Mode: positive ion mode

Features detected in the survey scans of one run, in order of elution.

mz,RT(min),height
130.968,0.08,4.9e1
128.954,0.08,4.4e1
111.969,0.08,8.4e0
145.936,0.14,2.3e1
143.961,0.16,1.7e1
111.023,0.16,1.0e1
112.953,0.17,1.3e1
128.953,0.18,4.1e1
143.960,0.24,1.6e1
163.941,0.25,9.1e0
117.935,0.25,1.9e1
145.930,0.27,2.5e1
112.957,0.28,1.3e1
258.890,0.30,1.4e1
113.966,0.30,5.2e1
113.965,0.35,5.0e1
186.958,0.36,2.8e1
143.964,0.38,1.9e1
107.953,0.39,1.1e1
186.960,0.42,2.4e1
114.969,0.43,1.1e1
195.914,0.43,9.1e0
117.936,0.44,2.4e1
118.944,0.45,1.2e1
241.884,0.45,8.2e0
139.967,0.46,1.5e1
258.893,0.49,1.1e1
236.940,0.49,9.1e0
128.951,0.50,4.3e1
145.932,0.52,2.6e1
186.957,0.52,2.3e1
193.920,0.54,1.1e1
159.968,0.56,9.1e0
142.962,0.57,1.2e1
135.946,0.58,1.3e1
143.960,0.62,2.4e1
107.957,0.65,1.0e1
117.936,0.66,2.5e1
186.958,0.67,2.3e1
146.167,0.68,3.2e1
524.897,0.70,4.8e1
132.998,0.70,4.6e1
100.025,0.70,4.5e1
872.803,0.70,2.2e1
113.014,0.70,1.9e1
116.984,0.70,1.9e1
684.817,0.70,1.3e1
569.833,0.70,1.0e1
441.877,0.71,4.8e1
612.880,0.71,4.2e1
105.003,0.71,3.5e1
222.909,0.71,3.2e1
265.932,0.71,2.8e1
442.873,0.71,2.6e1
152.035,0.71,2.3e1
130.018,0.71,2.2e1
153.031,0.71,1.6e1
296.945,0.72,5.0e1
300.898,0.72,4.6e1
557.857,0.72,3.1e1
123.045,0.72,2.9e1
754.856,0.72,2.2e1
454.879,0.72,2.0e1
302.894,0.72,1.8e1
269.949,0.73,5.0e1
117.946,0.73,2.9e1
115.990,0.73,2.9e1
203.922,0.73,2.1e1
1352.379,0.77,5.4e1
848.628,0.77,5.0e1
1201.443,0.78,5.3e1
1268.414,0.78,4.4e1
1460.306,0.79,5.3e1
1016.531,0.79,5.1e1
1518.309,0.79,4.6e1
1554.274,0.79,4.6e1
866.594,0.79,4.6e1
357.957,0.83,4.2e1
298.993,0.84,5.2e1
120.065,0.85,3.0e1
109.029,0.85,1.3e1
149.065,0.86,4.4e1
221.025,0.86,1.8e1
118.088,0.87,4.2e1
559.671,0.87,8.7e0
203.052,0.88,5.2e1
159.052,0.90,4.3e1
467.881,0.90,1.0e1
249.038,0.90,4.0e1
161.091,0.93,3.7e1
1067.307,0.94,4.9e1
134.046,0.94,3.8e1
360.150,0.94,3.6e1
736.147,0.94,1.5e1
527.153,0.95,5.4e1
370.074,0.95,3.5e1
204.089,0.95,2.7e1
115.038,0.95,2.4e1
838.141,0.96,3.5e1
673.168,0.96,2.8e1
225.019,0.96,2.6e1
775.117,0.96,2.7e1
797.117,0.97,2.8e1
889.038,0.97,1.5e1
265.017,0.98,3.0e1
519.008,0.98,2.5e1
157.010,0.99,2.8e1
210.943,1.00,1.8e1
592.991,1.00,9.1e0
102.130,1.00,8.8e0
102.052,1.01,1.2e1
286.925,1.02,1.4e1
141.958,1.04,2.3e1
105.108,1.04,8.5e0
143.036,1.05,1.1e1
205.954,1.06,2.7e1
157.013,1.07,3.2e1
315.922,1.07,1.2e1
231.964,1.07,1.2e1
247.044,1.07,4.7e1
333.962,1.07,1.2e1
317.974,1.08,1.1e1
285.915,1.10,1.3e1
306.007,1.10,1.1e1
293.063,1.10,1.0e1
147.075,1.11,2.6e1
495.003,1.11,2.2e1
189.043,1.11,1.2e1
322.972,1.12,3.4e1
321.963,1.12,3.0e1
277.031,1.12,3.6e1
205.951,1.13,2.8e1
362.997,1.13,2.2e1
187.934,1.13,8.9e0
111.036,1.14,1.0e1
123.056,1.15,1.2e1
276.122,1.17,4.9e1
189.039,1.17,1.2e1
365.103,1.18,2.4e1
117.937,1.18,1.0e1
113.963,1.20,2.5e1
101.021,1.22,1.1e1
128.070,1.24,8.4e0
174.078,1.25,1.5e1
114.972,1.25,1.1e1
143.960,1.25,1.0e1
130.972,1.26,1.6e1
117.933,1.26,1.0e1
260.966,1.26,9.1e0
365.107,1.27,2.4e1
136.064,1.27,1.4e1
217.950,1.29,1.2e1
113.967,1.30,2.7e1
148.059,1.30,1.5e1
133.060,1.30,1.4e1
485.118,1.31,1.3e1
169.981,1.31,1.3e1
124.038,1.33,2.6e1
275.988,1.33,1.3e1
127.040,1.33,1.0e1
141.960,1.34,4.6e1
158.963,1.34,3.6e1
130.969,1.34,2.8e1
114.972,1.34,1.1e1
242.993,1.37,4.5e1
125.023,1.37,1.9e1
465.984,1.37,1.1e1
147.079,1.37,1.1e1
148.057,1.38,1.3e1
141.958,1.40,5.4e1
231.014,1.41,2.3e1
229.153,1.41,9.1e0
104.053,1.42,2.7e1
269.966,1.42,1.5e1
271.977,1.42,1.2e1
152.052,1.42,1.0e1
128.955,1.43,2.5e1
123.055,1.43,2.0e1
285.958,1.43,1.4e1
128.951,1.45,2.2e1
463.989,1.45,9.1e0
143.957,1.45,8.7e0
261.057,1.45,2.8e1
431.968,1.45,1.0e1
189.041,1.47,1.4e1
222.063,1.48,4.9e1
329.933,1.48,1.9e1
419.961,1.48,9.1e0
243.990,1.49,8.6e0
673.176,1.50,3.2e1
147.029,1.50,3.1e1
391.976,1.50,2.4e1
409.023,1.50,1.9e1
436.972,1.50,1.6e1
408.010,1.50,9.1e0
116.074,1.50,8.3e0
406.149,1.51,3.7e1
347.966,1.51,1.6e1
175.026,1.51,2.5e1
148.063,1.51,1.1e1
323.086,1.51,1.1e1
263.963,1.52,4.1e1
229.155,1.53,4.5e1
201.958,1.53,2.7e1
287.975,1.53,2.4e1
544.135,1.55,1.0e1
277.038,1.56,1.0e1
115.960,1.56,8.3e0
256.128,1.58,1.9e1
170.082,1.60,1.3e1
145.929,1.61,1.6e1
104.103,1.62,1.0e1
186.962,1.62,1.2e1
228.965,1.63,3.9e1
130.970,1.64,2.8e1
322.585,1.65,1.0e1
229.161,1.65,9.1e0
117.933,1.67,1.3e1
124.050,1.70,1.8e1
130.966,1.71,3.6e1
143.959,1.71,1.8e1
139.000,1.71,1.5e1
121.066,1.71,1.4e1
182.079,1.72,1.6e1
292.135,1.73,9.1e0
147.042,1.73,1.0e1
104.109,1.77,9.1e0
117.937,1.78,1.7e1
135.948,1.78,9.1e0
114.974,1.78,1.2e1
190.066,1.78,1.0e1
145.928,1.81,1.4e1
141.963,1.82,5.4e1
130.049,1.83,2.8e1
323.081,1.83,2.7e1
387.984,1.83,3.1e1
267.062,1.84,3.7e1
345.002,1.84,2.4e1
343.995,1.85,4.8e1
229.153,1.85,2.6e1
115.042,1.85,9.1e0
261.061,1.88,1.5e1
119.048,1.89,3.7e1
298.564,1.89,2.7e1
538.130,1.89,2.2e1
143.966,1.89,1.1e1
189.957,1.89,3.9e1
219.140,1.89,2.4e1
259.044,1.90,4.3e1
217.955,1.90,3.3e1
104.110,1.91,8.8e0
170.041,1.93,2.4e1
241.156,1.94,2.6e1
169.014,1.94,2.6e1
184.985,1.94,1.0e1
115.966,1.94,8.3e0
128.955,1.94,2.5e1
193.930,1.95,9.1e0
165.061,1.97,9.0e0
121.066,1.98,1.7e1
219.135,2.00,1.8e1
241.158,2.00,2.5e1
233.151,2.03,2.8e1
114.970,2.03,1.7e1
116.070,2.05,2.2e1
115.962,2.06,1.0e1
117.936,2.07,1.3e1
145.931,2.07,1.2e1
139.024,2.10,1.1e1
100.506,2.10,1.0e1
128.951,2.11,3.9e1
186.961,2.11,2.5e1
130.967,2.12,3.7e1
261.045,2.12,9.1e0
334.160,2.14,5.1e1
307.081,2.15,1.4e1
422.115,2.16,2.1e1
229.154,2.18,5.3e1
145.932,2.21,1.6e1
568.139,2.22,4.4e1
114.971,2.23,1.1e1
150.054,2.24,1.1e1
159.966,2.24,1.0e1
275.107,2.27,1.6e1
112.960,2.28,1.4e1
356.011,2.31,1.3e1
128.952,2.32,4.6e1
538.121,2.32,3.7e1
157.037,2.33,8.6e0
331.202,2.35,1.7e1
117.939,2.36,1.1e1
376.179,2.38,9.1e0
156.968,2.41,1.4e1
114.971,2.42,1.6e1
535.130,2.42,1.1e1
305.121,2.44,4.5e1
111.979,2.44,1.4e1
111.023,2.44,1.9e1
169.050,2.45,2.5e1
145.937,2.45,2.1e1
117.935,2.46,9.1e0
247.130,2.47,4.2e1
322.087,2.47,1.0e1
186.150,2.48,1.1e1
215.138,2.49,1.1e1
130.967,2.53,5.4e1
349.991,2.53,2.5e1
171.026,2.53,2.4e1
111.020,2.55,1.8e1
131.047,2.55,4.8e1
103.054,2.55,2.8e1
452.171,2.57,1.6e1
171.994,2.57,9.1e0
111.024,2.60,2.4e1
137.059,2.60,2.3e1
145.932,2.60,1.5e1
114.970,2.60,1.7e1
156.970,2.61,1.2e1
434.160,2.62,2.7e1
143.955,2.62,1.1e1
186.959,2.63,2.3e1
100.508,2.63,9.1e0
370.006,2.66,3.1e1
114.968,2.68,1.2e1
186.956,2.69,2.6e1
111.020,2.69,2.2e1
117.935,2.71,1.1e1
404.141,2.71,3.3e1
275.888,2.71,9.1e0
404.149,2.78,3.0e1
308.089,2.79,3.9e1
159.027,2.79,2.7e1
243.138,2.80,1.3e1
110.018,2.81,9.1e0
171.990,2.82,8.3e0
139.027,2.82,1.0e1
186.955,2.84,2.4e1
233.150,2.86,4.1e1
231.970,2.86,1.1e1
132.099,2.87,1.4e1
112.019,2.88,9.1e0
100.506,2.89,9.1e0
111.983,2.90,1.5e1
112.014,2.91,1.0e1
114.971,2.92,1.4e1
243.134,2.93,2.2e1
229.152,2.97,1.8e1
158.002,2.99,1.2e1
171.993,2.99,8.4e0
139.021,3.01,9.1e0
110.021,3.02,8.5e0
145.929,3.04,1.3e1
156.968,3.04,1.1e1
298.097,3.04,4.7e1
110.017,3.06,8.5e0
206.045,3.08,1.3e1
169.978,3.08,1.1e1
143.960,3.08,9.1e0
231.167,3.09,3.4e1
253.118,3.09,2.7e1
229.154,3.12,4.6e1
111.983,3.12,1.6e1
115.965,3.12,1.6e1
116.072,3.12,1.1e1
141.959,3.14,3.6e1
112.015,3.14,1.4e1
114.969,3.17,1.4e1
111.988,3.18,8.3e0
146.057,3.20,2.4e1
209.097,3.20,1.3e1
139.023,3.20,1.0e1
263.137,3.20,1.2e1
307.165,3.24,3.7e1
406.121,3.24,1.6e1
158.082,3.24,1.4e1
115.961,3.25,9.1e0
114.969,3.27,1.3e1
112.962,3.27,1.0e1
111.980,3.29,1.2e1
169.980,3.29,9.5e0
359.229,3.31,5.0e1
141.962,3.31,3.4e1
186.957,3.31,3.3e1
277.122,3.31,1.9e1
374.235,3.31,1.2e1
169.975,3.32,8.5e0
186.960,3.35,3.2e1
139.023,3.36,1.2e1
190.047,3.38,1.6e1
128.952,3.40,5.3e1
159.964,3.41,1.1e1
141.958,3.42,3.0e1
147.046,3.42,2.0e1
111.987,3.42,1.3e1
112.015,3.45,1.5e1
111.983,3.46,1.6e1
115.968,3.47,1.2e1
693.082,3.48,2.0e1
169.982,3.55,9.1e0
117.091,3.56,1.0e1
